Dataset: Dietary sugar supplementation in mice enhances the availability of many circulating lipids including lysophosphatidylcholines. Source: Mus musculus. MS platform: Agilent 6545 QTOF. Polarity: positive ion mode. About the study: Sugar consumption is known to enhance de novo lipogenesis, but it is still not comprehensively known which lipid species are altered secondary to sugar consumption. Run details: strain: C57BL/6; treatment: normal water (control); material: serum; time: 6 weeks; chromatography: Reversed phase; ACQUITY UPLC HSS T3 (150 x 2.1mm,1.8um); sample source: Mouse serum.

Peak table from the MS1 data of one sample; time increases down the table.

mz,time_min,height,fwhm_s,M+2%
283.3,23.69,8.9e2,4,-
869.7,23.69,5.0e2,5,-
788.5,23.69,3.1e2,4,-
938.7,23.69,4.5e2,12,-
502.4,23.70,4.2e2,2,-
962.8,23.70,3.9e2,6,-
896.7,23.71,9.0e2,7,-
889.8,23.71,3.7e2,8,-
551.5,23.72,6.6e2,6,-
916.8,23.73,1.1e3,6,-
915.8,23.73,8.9e2,6,-
577.5,23.74,1.5e3,5,-
895.7,23.74,1.5e3,7,-
857.8,23.74,5.2e2,3,-
973.9,23.74,1.4e3,3,-
1350.4,23.76,4.9e2,4,-
931.9,23.77,1.4e3,2,-
1351.4,23.77,8.2e2,4,-
921.7,23.77,7.2e2,8,-
947.7,23.77,6.6e2,8,-
936.9,23.77,4.8e2,3,-
941.8,23.77,3.4e2,8,-
836.8,23.78,6.0e2,2,-
974.9,23.78,3.9e2,6,-
1377.4,23.78,3.7e2,3,-
700.6,23.78,3.7e2,3,-
964.7,23.79,7.5e2,9,-
963.8,23.79,3.5e2,13,-
952.8,23.80,1.7e3,6,-
912.8,23.80,7.3e2,5,-
990.7,23.80,4.5e2,4,-
1035.9,23.81,5.2e2,5,-
284.3,23.81,3.6e2,31,-
515.4,23.82,5.1e2,9,-
938.8,23.82,4.1e2,15,-
283.3,23.83,8.2e2,10,-
1020.9,23.84,1.7e3,5,-
810.8,23.84,1.4e3,6,-
906.8,23.84,1.3e3,6,26
955.8,23.84,1.2e3,4,-
